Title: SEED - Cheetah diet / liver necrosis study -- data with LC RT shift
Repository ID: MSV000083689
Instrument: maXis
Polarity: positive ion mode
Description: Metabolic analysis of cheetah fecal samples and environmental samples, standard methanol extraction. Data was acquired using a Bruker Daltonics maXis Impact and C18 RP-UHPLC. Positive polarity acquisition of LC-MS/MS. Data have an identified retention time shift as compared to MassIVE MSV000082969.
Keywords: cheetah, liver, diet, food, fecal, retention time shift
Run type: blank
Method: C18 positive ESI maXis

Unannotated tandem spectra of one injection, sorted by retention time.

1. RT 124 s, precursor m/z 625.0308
strong (>30%): 622.0291
medium (5-30%): 540.0067 623.0316
weak (<5%): 477.9893 558.0165

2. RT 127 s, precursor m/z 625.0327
strong (>30%): 622.0289
medium (5-30%): 540.0060 623.0320
weak (<5%): 477.9886 558.0182

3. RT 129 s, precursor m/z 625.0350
strong (>30%): 622.0289
medium (5-30%): 540.0058 623.0320
weak (<5%): 477.9888 558.0180

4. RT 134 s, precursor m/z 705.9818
strong (>30%): 644.0129 705.9810
medium (5-30%): 582.0107 602.0230 645.0226 657.9808 685.9865
weak (<5%): 604.0244

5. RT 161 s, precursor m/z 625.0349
strong (>30%): 622.0284
medium (5-30%): 540.0068 623.0316
weak (<5%): 477.9894 558.0170

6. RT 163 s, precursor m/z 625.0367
strong (>30%): 622.0286
medium (5-30%): 540.0057 623.0313
weak (<5%): 477.9890 558.0170

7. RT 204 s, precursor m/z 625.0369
strong (>30%): 622.0286
medium (5-30%): 540.0063 623.0314
weak (<5%): 477.9891 558.0176

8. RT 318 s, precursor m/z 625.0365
strong (>30%): 622.0287
medium (5-30%): 540.0067 623.0312
weak (<5%): 477.9902 558.0172

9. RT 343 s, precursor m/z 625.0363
strong (>30%): 622.0289
medium (5-30%): 540.0067 623.0325
weak (<5%): 477.9889

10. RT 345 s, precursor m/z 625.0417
strong (>30%): 622.0286
medium (5-30%): 540.0065 623.0323
weak (<5%): 477.9894 558.0157

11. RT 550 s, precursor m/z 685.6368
strong (>30%): 121.0137 137.0083 153.0034 353.2844 391.3056 643.5845
medium (5-30%): 139.0282 156.0188 171.0127 172.0149 354.2859 355.2850 373.2981 374.2937 392.3087 393.3129 644.5869 645.5922
weak (<5%): 122.0131 155.0204 331.3008 523.4171

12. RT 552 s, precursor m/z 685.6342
strong (>30%): 137.0085 153.0039 171.0129 353.2836 354.2891 391.3075 643.5897
medium (5-30%): 121.0140 123.0110 138.0064 155.0184 181.0554 331.2981 355.2857 373.2950 388.2298 392.3088 393.3068 625.5767 644.5939 645.5836 685.6298

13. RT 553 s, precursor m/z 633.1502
strong (>30%): 633.1495
medium (5-30%): 355.0713 357.0658
weak (<5%): 91.0568 150.0457 223.0686 225.0613 266.9980 281.0455 282.0516 286.0198 286.9981 299.0603 300.0647 301.0613 356.0698 358.0624 359.0254 372.0988 373.1031

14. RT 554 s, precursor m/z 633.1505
strong (>30%): 633.1503
medium (5-30%): 355.0697 356.0706 357.0680
weak (<5%): 223.0664 224.0644 225.0594 226.0444 266.9984 268.0000 268.9997 281.0540 282.0530 285.0135 287.0083 299.0618 300.0636 301.0605 358.0695 360.0292 371.0974 373.0986

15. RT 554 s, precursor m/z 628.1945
strong (>30%): 223.0633 285.0102 299.0623 355.0699 356.0717
medium (5-30%): 73.0468 167.0564 207.0333 224.0636 225.0441 226.0445 267.0001 281.0513 286.0119 300.0623 341.0196 357.0700 359.0272 360.0287 371.1004 372.1029 429.0887

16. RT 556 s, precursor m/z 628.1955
strong (>30%): 223.0640 285.0087 299.0635 355.0689 356.0722 359.0297
medium (5-30%): 73.0485 137.0080 224.0640 225.0424 266.9986 281.0497 282.0480 286.0078 287.0080 300.0619 301.0643 341.0210 357.0685 371.1003 429.0908 625.0533

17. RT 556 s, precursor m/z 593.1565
strong (>30%): 310.3107 311.3123 327.3380
medium (5-30%): 239.0985 267.0012 282.2782 285.0123 309.3286 328.3406 590.4382 591.4421

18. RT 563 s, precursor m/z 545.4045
strong (>30%): 545.4028
medium (5-30%): 543.3791
weak (<5%): 331.2990

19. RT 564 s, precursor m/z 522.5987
strong (>30%): 522.5956
weak (<5%): 519.3781

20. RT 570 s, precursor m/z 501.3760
strong (>30%): 501.3739
medium (5-30%): 137.0086 162.9063 184.8895

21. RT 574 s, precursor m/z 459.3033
strong (>30%): 457.3517
medium (5-30%): 153.0036 235.0494 291.1157 347.1801
weak (<5%): 348.1821

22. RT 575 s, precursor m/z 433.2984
strong (>30%): 164.9859 179.0012 180.9804 194.9964 197.0124 198.9906 210.9915 213.0055 214.9836 229.0013
medium (5-30%): 180.0023 181.9836 182.9956 195.9964 196.9768 215.9848 230.9886 247.0108 267.0877 283.0874 311.2950 433.2983

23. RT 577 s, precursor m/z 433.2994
strong (>30%): 164.9854 179.0008 180.9801 194.9955 197.0111 198.9915 210.9910 213.0072 214.9854 229.0026
medium (5-30%): 180.0012 195.9973 196.9767 214.0053 230.0027 247.0110 249.0805 267.0941 281.1062 311.2955 430.3223 433.2972

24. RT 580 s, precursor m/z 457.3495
strong (>30%): 457.3502
medium (5-30%): 347.1791

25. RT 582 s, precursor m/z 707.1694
strong (>30%): 707.1685
medium (5-30%): 356.0691 357.0662
weak (<5%): 73.0472 149.0441 223.0645 224.0621 266.9959 268.9971 281.0499 285.0095 286.0110 299.0600 301.0590 355.0699 358.0704 359.0349 360.0273 361.0312 372.1046 373.0969 431.0871

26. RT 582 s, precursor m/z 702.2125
strong (>30%): 223.0641 355.0706 356.0718 359.0311 371.1016
medium (5-30%): 149.0448 224.0650 225.0446 267.0012 281.0530 285.0114 297.0828 299.0615 300.0639 341.0171 357.0682 360.0312 361.0258 372.0992 429.0878 430.0872 445.1177

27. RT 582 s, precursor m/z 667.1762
strong (>30%): 225.0437 239.0940 285.0125 341.0173 355.0677 359.0285 360.0268 429.0875
medium (5-30%): 73.0470 147.0666 149.0456 167.0557 207.0329 221.0835 267.0020 281.0540 299.0641 342.0169 343.0129 356.0731 361.0262 430.0864

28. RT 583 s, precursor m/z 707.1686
strong (>30%): 707.1686
medium (5-30%): 223.0642 355.0709 357.0686
weak (<5%): 225.0604 226.0450 283.0468 285.0128 286.0100 287.0096 299.0623 301.0592 356.0685 358.0686 359.0293 359.0706 360.0298 361.0280 371.0990 372.1027 373.1023 431.0894

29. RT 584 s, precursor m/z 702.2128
strong (>30%): 223.0646 299.0610 355.0692 359.0290
medium (5-30%): 224.0641 225.0450 266.9998 281.0508 285.0080 286.0120 297.0811 300.0620 301.0610 341.0199 356.0725 357.0666 360.0261 371.1011 372.1009 429.0896 430.0930 445.1183

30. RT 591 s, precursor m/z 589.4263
strong (>30%): 310.3108 589.4272
medium (5-30%): 309.3264 311.3144 327.3365 587.5515
weak (<5%): 557.9979 587.4112

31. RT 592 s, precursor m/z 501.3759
strong (>30%): 501.3779
medium (5-30%): 121.0152 137.0100 153.0034 171.0142
weak (<5%): 499.3583

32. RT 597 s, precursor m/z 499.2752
strong (>30%): 499.2730
medium (5-30%): 121.0131 137.0063 153.0020 171.0148 409.1118 497.2713 497.3383 497.3759

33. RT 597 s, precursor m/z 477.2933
strong (>30%): 253.0426 309.1064 365.1684
medium (5-30%): 91.0553 121.0137 137.0080 147.1153 171.0118 184.8891 251.0453 254.0476 271.0547 307.1129 310.1086 366.1688 461.2548 474.3481
weak (<5%): 80.9481 349.1349 363.1697

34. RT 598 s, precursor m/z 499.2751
strong (>30%): 499.2745
medium (5-30%): 171.0109 205.1053 496.5744 497.2888
weak (<5%): 153.0021 162.9039 497.3534

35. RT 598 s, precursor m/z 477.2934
strong (>30%): 253.0422 309.1045 365.1681
medium (5-30%): 91.0544 121.0152 137.0093 147.1191 177.0148 254.0461 271.0544 310.1103 327.1104 363.1683 366.1692 461.2602 474.3507 475.3438
weak (<5%): 251.0564 307.1078

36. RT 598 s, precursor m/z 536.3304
strong (>30%): 253.0423 282.2787 309.1059 365.1678
medium (5-30%): 254.0454 271.0532 281.2941 283.2809 299.3068 310.1073 366.1681 383.1814 421.2306 499.2744
weak (<5%): 147.1173 256.2615 311.1103 318.7899 327.1143 336.8049 371.1564 408.7851

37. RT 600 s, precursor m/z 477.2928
strong (>30%): 253.0443 309.1044
medium (5-30%): 80.9449 91.0548 121.0135 137.0107 147.1141 153.0042 155.0209 171.0141 241.2210 251.0447 254.0478 307.1065 310.1110 363.1689 365.1683 366.1668 461.2530 474.3184 474.3532 475.3491

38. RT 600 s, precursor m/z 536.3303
strong (>30%): 282.2799 309.1036 365.1682
medium (5-30%): 253.0423 271.0562 281.2976 283.2811 299.3064 310.1094 366.1720 408.7863 426.7936 453.7847 499.2727
weak (<5%): 147.1149 254.0436 318.7895 327.1200 363.7831 371.1695 421.2267

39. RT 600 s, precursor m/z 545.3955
strong (>30%): 545.4022
medium (5-30%): 543.3831
weak (<5%): 212.1778 494.0175

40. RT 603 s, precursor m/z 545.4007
strong (>30%): 545.4028
medium (5-30%): 543.3887
weak (<5%): 140.1458

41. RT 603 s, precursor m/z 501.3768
strong (>30%): 501.3778
medium (5-30%): 153.0059 499.2689 499.3675
weak (<5%): 122.0134 190.9001

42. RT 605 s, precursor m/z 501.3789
strong (>30%): 501.3740
medium (5-30%): 137.0094 171.0156 284.8184 499.3625
weak (<5%): 121.0124 155.0188 419.3393 499.2767

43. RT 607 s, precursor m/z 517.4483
strong (>30%): 515.3600 515.3941
medium (5-30%): 121.0132 137.0091 153.0053 155.0196 171.0133 223.1176 239.1126 475.3937
weak (<5%): 172.0128

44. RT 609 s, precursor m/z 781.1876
strong (>30%): 781.1877
medium (5-30%): 223.0626 281.0531 299.0625 300.0650 301.0592 355.0688 356.0711 357.0684 358.0701 359.0302 361.0272 373.0965 431.0894
weak (<5%): 266.9995 268.9970 285.0096 287.0061 341.0141 360.0303 371.0985 372.1036

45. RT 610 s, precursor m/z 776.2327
strong (>30%): 223.0641 299.0629 355.0702 356.0697 359.0286 371.1020
medium (5-30%): 149.0464 225.0462 266.9998 281.0516 285.0104 297.0816 300.0631 341.0193 357.0692 360.0311 361.0273 372.1011 373.0970 429.0868 430.0905 445.1194

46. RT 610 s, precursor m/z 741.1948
strong (>30%): 149.0452 281.0510 299.0616 341.0186 359.0279 415.0372
medium (5-30%): 73.0470 147.0660 167.0558 221.0844 225.0427 239.0951 282.0523 283.0470 285.0093 300.0632 301.0600 344.9774 355.0688 360.0302 416.0357 429.0905

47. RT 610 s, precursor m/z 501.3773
strong (>30%): 501.3745
medium (5-30%): 121.0141 137.0120 499.3617
weak (<5%): 153.0042 167.0633 171.0157

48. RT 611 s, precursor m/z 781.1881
strong (>30%): 781.1885
medium (5-30%): 223.0633 224.0606 225.0482 285.0103 299.0632 300.0648 343.0202 355.0717 356.0706 357.0685 359.0298 360.0292 361.0252 373.0982
weak (<5%): 149.0439 281.0509 287.0063 301.0586 358.0640 372.1018 431.0835

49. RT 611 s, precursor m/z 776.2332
strong (>30%): 223.0634 299.0634 355.0700 356.0724 359.0282 371.1014
medium (5-30%): 149.0457 225.0437 266.9996 281.0533 285.0100 297.0810 300.0647 341.0176 357.0689 360.0282 361.0265 372.1003 373.0893 429.0883 430.0879 445.1204

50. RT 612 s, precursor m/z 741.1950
strong (>30%): 149.0445 281.0513 299.0616 359.0293
medium (5-30%): 73.0473 147.0646 167.0567 221.0848 225.0438 239.0965 282.0518 300.0642 301.0602 341.0157 342.0184 344.9751 355.0700 360.0320 415.0387 416.0396 417.0355 429.0889

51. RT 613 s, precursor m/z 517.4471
strong (>30%): 121.0148 515.3909
medium (5-30%): 137.0079 153.0027 171.0099 190.9013 205.1080 223.1164 239.1115 299.0641 347.1803 391.3063 392.3074 403.2525 475.4009 476.4058

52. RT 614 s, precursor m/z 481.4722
strong (>30%): 226.2175 282.2806
medium (5-30%): 225.2328 227.2200 243.2447 281.2944 283.2819 299.3040 310.3081
weak (<5%): 198.1937 284.2904 300.3028

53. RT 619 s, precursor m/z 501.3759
strong (>30%): 501.3764
medium (5-30%): 121.0157 137.0084 499.3607
weak (<5%): 171.0155 251.1572 499.2918

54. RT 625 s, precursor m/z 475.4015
strong (>30%): 473.3448
medium (5-30%): 121.0117 137.0081 251.0435 307.1074 309.1052 363.1725 391.3036 472.3553

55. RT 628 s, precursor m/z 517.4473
strong (>30%): 515.3900
medium (5-30%): 121.0128 137.0080 153.0016 155.0161 171.0150 172.0130 205.1095 223.1179 239.1129 299.0625 373.3015 391.3033 392.3097 475.4016 476.4016 477.3943 481.3920
weak (<5%): 514.4042

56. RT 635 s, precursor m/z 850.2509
strong (>30%): 355.0692 356.0703 359.0279 371.1011 429.0881
medium (5-30%): 223.0641 225.0431 266.9993 281.0506 285.0089 297.0828 299.0617 300.0619 341.0176 357.0696 360.0281 372.1020 373.0957 430.0878 431.0844 445.1165 446.1190

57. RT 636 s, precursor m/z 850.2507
strong (>30%): 355.0704 356.0711 371.1018
medium (5-30%): 149.0461 223.0637 266.9987 281.0515 285.0089 297.0840 299.0625 300.0624 341.0175 357.0687 359.0294 360.0286 372.1025 373.0978 429.0896 430.0895 431.0911 445.1191
weak (<5%): 286.0097

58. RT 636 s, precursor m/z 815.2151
strong (>30%): 239.0944 299.0625 355.0700 356.0712
medium (5-30%): 73.0463 147.0658 149.0448 167.0549 207.0324 221.0853 225.0418 266.9974 281.0513 285.0092 300.0616 301.0612 341.0195 357.0703 359.0309 360.0297 415.0364 429.0885

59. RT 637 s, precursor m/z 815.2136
strong (>30%): 239.0939 299.0610 355.0706 356.0723
medium (5-30%): 73.0471 147.0657 149.0441 167.0548 221.0846 225.0450 266.9978 281.0526 285.0088 300.0605 301.0580 341.0182 357.0694 359.0287 360.0293 400.9834 415.0373 416.0453

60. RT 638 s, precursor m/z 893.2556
strong (>30%): 355.0689 356.0717
medium (5-30%): 149.0470 167.0549 221.0837 223.0635 225.0420 239.0968 281.0529 285.0110 299.0605 300.0621 341.0173 357.0694 359.0316 360.0285 371.1003 415.0369 429.0911 430.0892 445.1180 503.1063
